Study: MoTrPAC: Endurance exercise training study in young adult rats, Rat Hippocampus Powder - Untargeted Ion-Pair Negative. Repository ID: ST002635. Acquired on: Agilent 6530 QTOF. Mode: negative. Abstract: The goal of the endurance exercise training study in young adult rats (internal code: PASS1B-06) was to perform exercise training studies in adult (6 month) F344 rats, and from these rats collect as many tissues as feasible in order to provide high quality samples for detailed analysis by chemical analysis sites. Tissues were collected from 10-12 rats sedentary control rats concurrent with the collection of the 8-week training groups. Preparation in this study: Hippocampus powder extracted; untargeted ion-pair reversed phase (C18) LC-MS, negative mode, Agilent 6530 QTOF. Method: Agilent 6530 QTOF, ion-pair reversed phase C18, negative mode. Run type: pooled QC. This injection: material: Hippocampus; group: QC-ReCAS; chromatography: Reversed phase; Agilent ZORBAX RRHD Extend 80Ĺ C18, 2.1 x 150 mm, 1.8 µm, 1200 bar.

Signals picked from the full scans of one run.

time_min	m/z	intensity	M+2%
2.46	982.021	9.3e2	-
2.46	603.051	7.8e2	-
2.46	705.963	7.7e2	-
2.48	552.059	1.9e3	-
2.48	546.042	1.6e3	-
2.48	1079.941	9.8e2	-
2.48	774.067	8.4e2	-
2.48	548.037	7.3e2	-
2.48	652.923	7.3e2	-
2.49	534.086	2.0e3	-
2.49	628.043	1.9e3	-
2.49	452.084	1.8e3	-
2.49	216.854	1.8e3	-
2.49	458.102	1.1e3	-
2.49	786.030	8.1e2	-
2.49	636.058	7.7e2	-
2.49	505.035	6.1e2	-
2.49	1155.971	6.0e2	-
2.51	710.044	1.4e3	-
2.51	217.003	1.1e3	-
2.51	582.007	9.4e2	-
2.51	1062.008	6.7e2	-
2.51	629.033	6.6e2	-
2.51	820.976	6.0e2	-
2.53	463.012	1.6e3	-
2.53	480.985	1.4e3	-
2.53	792.046	1.1e3	-
2.53	716.058	9.6e2	-
2.53	576.940	9.4e2	-
2.53	732.925	9.3e2	-
2.53	1035.937	8.9e2	-
2.53	632.887	6.7e2	-
2.53	557.974	5.9e2	-
2.53	664.009	5.6e2	-
2.54	816.932	8.5e2	-
2.54	234.976	7.5e2	-
2.54	960.961	5.9e2	-
2.54	705.019	5.9e2	-
2.54	700.942	5.8e2	-
2.56	720.973	1.5e3	-
2.56	640.967	9.9e2	-
2.56	762.959	8.7e2	-
2.56	504.999	7.1e2	-
2.56	955.969	6.8e2	-
2.56	932.904	6.5e2	-
2.58	556.971	2.2e3	-
2.58	545.013	1.7e3	-
2.58	632.956	1.3e3	-
2.58	658.943	1.1e3	-
2.58	574.958	9.1e2	-
2.58	714.890	8.6e2	-
2.58	676.937	7.5e2	-
2.58	778.991	6.8e2	-
2.59	562.986	1.2e3	-
2.59	616.916	1.1e3	-
2.59	738.949	9.9e2	-
2.59	772.910	9.7e2	-
2.59	674.941	9.3e2	-
2.59	627.013	8.5e2	-
2.59	792.882	8.3e2	-
2.59	696.924	7.9e2	-
2.59	476.963	7.2e2	-
2.59	636.873	7.0e2	-
2.59	709.019	6.4e2	-
2.59	1080.935	6.3e2	-
2.59	775.927	5.5e2	-
2.61	662.987	1.2e3	-
2.61	878.963	1.0e3	-
2.61	796.960	9.6e2	-
2.61	722.972	9.0e2	-
2.61	733.934	6.0e2	-
2.61	785.008	5.9e2	-
2.63	638.972	2.1e3	-
2.63	621.000	1.6e3	-
2.63	814.933	1.2e3	-
2.63	734.929	1.1e3	-
2.63	716.951	1.0e3	-
2.63	690.915	9.6e2	-
2.63	692.905	9.5e2	-
2.63	610.909	8.2e2	-
2.63	626.877	7.8e2	-
2.63	613.919	7.1e2	-
2.63	744.987	6.8e2	-
2.63	890.845	6.7e2	-
2.63	644.989	6.4e2	-
2.64	532.918	9.2e2	-
2.64	456.994	9.2e2	-
2.64	498.980	8.8e2	-
2.64	740.939	8.5e2	-
2.66	598.959	1.2e3	-
2.66	703.000	1.1e3	-
2.66	474.968	1.1e3	-
2.66	558.966	1.0e3	-
2.66	614.923	1.0e3	-
2.66	627.020	9.9e2	-
2.66	516.954	9.5e2	-
2.66	680.962	8.4e2	-
2.66	1039.929	7.5e2	-
2.66	710.879	7.2e2	-
2.68	538.999	1.4e3	-
2.68	896.940	9.4e2	-
2.68	592.936	9.2e2	-
2.68	802.968	8.2e2	-
2.69	381.009	7.5e2	-
2.69	616.925	6.6e2	-
2.71	550.888	6.5e2	-
2.73	299.007	8.3e2	-
2.73	738.920	7.5e2	-
2.74	676.887	5.7e2	-
2.74	714.886	5.7e2	-
2.76	216.852	1.4e3	-
2.83	982.007	1.6e3	-
2.91	516.953	5.5e2	-
2.94	734.921	5.6e2	-
2.96	982.996	9.6e2	-
2.98	374.992	5.5e2	-
2.99	129.061	6.1e2	-
3.03	217.854	6.9e2	-
3.03	511.952	6.1e2	-
3.08	955.967	6.2e2	-
3.09	656.941	7.7e2	-
3.09	574.945	6.9e2	-
3.09	696.916	6.7e2	-
3.09	732.932	6.3e2	-
3.11	587.003	6.2e2	-
3.11	558.967	5.8e2	-
3.13	299.006	6.0e2	-
3.14	638.965	8.9e2	-
3.14	159.940	6.7e2	-
3.16	574.955	8.7e2	-
3.21	217.003	9.7e2	-
3.23	580.985	9.7e2	-
3.23	662.988	7.8e2	-
3.23	716.941	7.2e2	-
3.24	680.963	7.3e2	-
3.26	562.987	9.4e2	-
3.26	598.959	8.0e2	-
3.26	658.948	7.8e2	-
3.26	554.872	5.5e2	-
3.27	130.945	1.0e3	-
3.27	776.911	7.4e2	-
3.27	576.938	7.3e2	-
3.27	674.945	6.7e2	-
3.27	720.975	5.8e2	-
3.29	656.958	7.6e2	-
3.31	532.922	7.3e2	-
3.32	734.921	6.1e2	-
3.32	708.874	5.9e2	-
3.32	734.836	5.8e2	-
3.32	422.997	5.7e2	-
3.34	774.904	6.1e2	-
3.34	955.967	6.0e2	-
3.34	634.887	5.8e2	-
3.36	692.915	7.9e2	-
3.36	662.988	7.8e2	-
3.36	702.929	7.7e2	-
3.37	650.925	6.7e2	-
3.41	695.913	6.9e2	-
3.41	498.983	6.7e2	-
3.42	982.991	5.7e2	-
3.42	610.900	5.6e2	-
3.44	159.940	8.3e2	-
3.44	529.922	6.9e2	-
3.44	690.914	6.4e2	-
3.46	574.943	1.0e3	-
3.47	592.938	7.4e2	-
3.47	578.931	7.4e2	-
3.49	966.000	7.4e2	-
3.49	710.884	6.3e2	-
3.51	562.991	6.6e2	-
3.51	610.908	6.5e2	-
3.51	616.936	6.2e2	-
3.51	538.998	5.9e2	-
3.56	1155.977	5.7e2	-
3.57	732.934	5.8e2	-
3.61	117.929	7.6e2	-
3.62	102.976	6.4e2	-
3.66	414.127	1.1e3	-
3.66	522.065	9.8e2	-
3.66	436.109	8.5e2	-
3.66	907.025	8.4e2	-
3.66	913.042	8.2e2	-
3.66	538.033	7.9e2	-
3.66	691.097	5.7e2	-
3.67	331.047	1.3e3	-
3.67	201.980	1.1e3	-
3.67	706.061	9.1e2	-
3.67	515.046	8.7e2	-
3.67	1098.043	8.4e2	-
3.67	910.037	8.0e2	-
3.67	891.060	7.4e2	-
3.67	728.045	6.0e2	-
3.67	917.053	5.9e2	-
3.67	1091.024	5.9e2	-
3.67	745.008	5.6e2	-
3.67	931.018	5.6e2	-
3.69	132.924	1.4e3	-
3.69	722.028	1.0e3	-
3.69	1092.037	8.4e2	-
3.69	540.036	7.7e2	-
